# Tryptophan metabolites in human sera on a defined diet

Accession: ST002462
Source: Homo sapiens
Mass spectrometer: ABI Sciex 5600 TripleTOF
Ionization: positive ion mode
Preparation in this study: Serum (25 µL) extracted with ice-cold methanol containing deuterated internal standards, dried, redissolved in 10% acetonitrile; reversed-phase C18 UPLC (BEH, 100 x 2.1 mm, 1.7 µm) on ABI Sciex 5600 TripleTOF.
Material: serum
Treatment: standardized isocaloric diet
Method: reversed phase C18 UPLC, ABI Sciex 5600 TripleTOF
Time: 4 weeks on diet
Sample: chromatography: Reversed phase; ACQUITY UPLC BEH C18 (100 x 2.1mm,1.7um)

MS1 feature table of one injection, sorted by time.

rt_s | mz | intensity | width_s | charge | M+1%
324 | 170.107 | 1.7e2 | 23 | - | -
324 | 160.112 | 1.2e2 | 21 | - | -
327 | 114.101 | 3.0e2 | 18 | - | -
327 | 138.991 | 7.9e1 | 14 | - | -
327 | 115.099 | 6.3e1 | 18 | - | -
331 | 86.103 | 1.0e2 | 64 | - | -
331 | 79.005 | 6.7e1 | 23 | - | -
331 | 191.955 | 6.5e1 | 21 | - | -
331 | 132.014 | 3.8e1 | 16 | - | -
334 | 258.048 | 1.0e3 | 14 | - | -
334 | 151.090 | 9.2e2 | 11 | - | -
334 | 219.199 | 4.3e2 | 11 | - | -
334 | 209.139 | 4.0e2 | 16 | - | -
334 | 122.975 | 3.2e2 | 11 | - | -
334 | 143.049 | 3.1e2 | 14 | - | -
334 | 175.995 | 2.7e2 | 30 | - | -
334 | 279.126 | 2.4e2 | 16 | - | -
334 | 145.969 | 2.3e2 | 32 | - | -
334 | 267.149 | 2.1e2 | 14 | - | -
334 | 161.113 | 1.8e2 | 14 | - | -
334 | 138.070 | 1.5e2 | 21 | - | -
334 | 103.964 | 1.5e2 | 16 | - | -
334 | 160.982 | 1.4e2 | 14 | - | -
334 | 157.100 | 1.4e2 | 21 | - | -
334 | 221.178 | 1.3e2 | 18 | - | -
334 | 111.975 | 1.2e2 | 16 | - | -
334 | 305.193 | 1.1e2 | 25 | - | -
334 | 118.946 | 1.1e2 | 16 | - | -
334 | 180.086 | 8.1e1 | 32 | - | -
334 | 163.957 | 7.3e1 | 60 | - | -
334 | 184.153 | 6.8e1 | 25 | - | -
334 | 144.976 | 5.8e1 | 16 | - | -
334 | 143.005 | 5.8e1 | 18 | - | -
336 | 79.060 | 7.5e2 | 9 | - | -
336 | 91.062 | 4.9e2 | 9 | - | -
336 | 93.077 | 3.1e2 | 9 | - | -
336 | 81.076 | 2.3e2 | 9 | - | -
336 | 100.084 | 1.9e2 | 28 | - | -
336 | 86.067 | 1.4e2 | 53 | - | -
336 | 84.089 | 5.6e1 | 21 | - | -
338 | 262.891 | 1.5e2 | 21 | - | -
338 | 149.075 | 1.1e2 | 14 | - | -
338 | 218.953 | 1.0e2 | 46 | - | -
338 | 168.082 | 8.1e1 | 16 | - | -
338 | 188.076 | 7.8e1 | 18 | - | -
338 | 184.983 | 7.3e1 | 18 | - | -
338 | 122.091 | 6.3e1 | 21 | - | -
338 | 133.112 | 4.6e1 | 30 | - | -
341 | 131.964 | 7.2e1 | 23 | - | -
341 | 143.948 | 6.0e1 | 21 | - | -
343 | 169.104 | 8.1e2 | 9 | - | -
343 | 145.064 | 2.1e2 | 11 | - | -
343 | 213.130 | 2.0e2 | 21 | - | -
343 | 193.106 | 1.6e2 | 28 | - | -
343 | 209.967 | 1.6e2 | 28 | - | -
343 | 262.888 | 1.1e2 | 16 | - | -
343 | 158.170 | 1.1e2 | 51 | - | -
343 | 119.968 | 9.1e1 | 25 | - | -
343 | 194.105 | 8.1e1 | 12 | - | -
343 | 87.051 | 7.8e1 | 28 | - | -
343 | 102.021 | 7.6e1 | 16 | - | -
343 | 148.949 | 7.1e1 | 34 | - | -
343 | 127.087 | 4.9e1 | 23 | - | -
343 | 174.097 | 4.4e1 | 34 | - | -
343 | 108.054 | 4.3e1 | 14 | - | -
345 | 271.147 | 5.4e2 | 9 | - | -
345 | 53.017 | 2.9e2 | 32 | - | -
345 | 55.012 | 2.5e2 | 34 | - | -
345 | 53.847 | 7.9e1 | 32 | - | -
345 | 85.001 | 7.7e1 | 55 | - | -
345 | 112.085 | 6.2e1 | 34 | - | -
345 | 133.041 | 4.2e1 | 41 | - | -
347 | 352.355 | 7.3e2 | 30 | - | -
347 | 139.125 | 4.4e2 | 14 | - | -
347 | 156.981 | 3.1e2 | 28 | - | -
347 | 353.361 | 3.1e2 | 34 | - | -
347 | 215.152 | 2.8e2 | 21 | - | -
347 | 155.018 | 1.9e2 | 28 | - | -
347 | 358.244 | 1.7e2 | 32 | - | -
347 | 147.129 | 1.7e2 | 16 | - | -
347 | 128.120 | 1.6e2 | 16 | - | -
347 | 132.114 | 1.6e2 | 11 | - | -
347 | 234.119 | 1.5e2 | 62 | - | -
347 | 146.949 | 1.5e2 | 9 | - | -
347 | 225.283 | 1.4e2 | 16 | - | -
347 | 331.211 | 1.4e2 | 18 | - | -
347 | 184.113 | 1.3e2 | 18 | - | -
347 | 301.181 | 1.3e2 | 25 | - | -
347 | 384.348 | 1.3e2 | 30 | - | -
347 | 221.142 | 1.2e2 | 23 | - | -
347 | 245.920 | 1.2e2 | 11 | - | -
347 | 156.121 | 1.1e2 | 21 | - | -
347 | 115.950 | 1.1e2 | 57 | - | -
347 | 116.986 | 1.0e2 | 34 | - | -
347 | 197.142 | 9.3e1 | 23 | - | -
347 | 174.133 | 9.2e1 | 28 | - | -
347 | 121.112 | 9.2e1 | 21 | - | -
347 | 128.082 | 8.9e1 | 21 | - | -
347 | 100.940 | 7.9e1 | 32 | - | -
347 | 223.933 | 7.9e1 | 39 | - | -
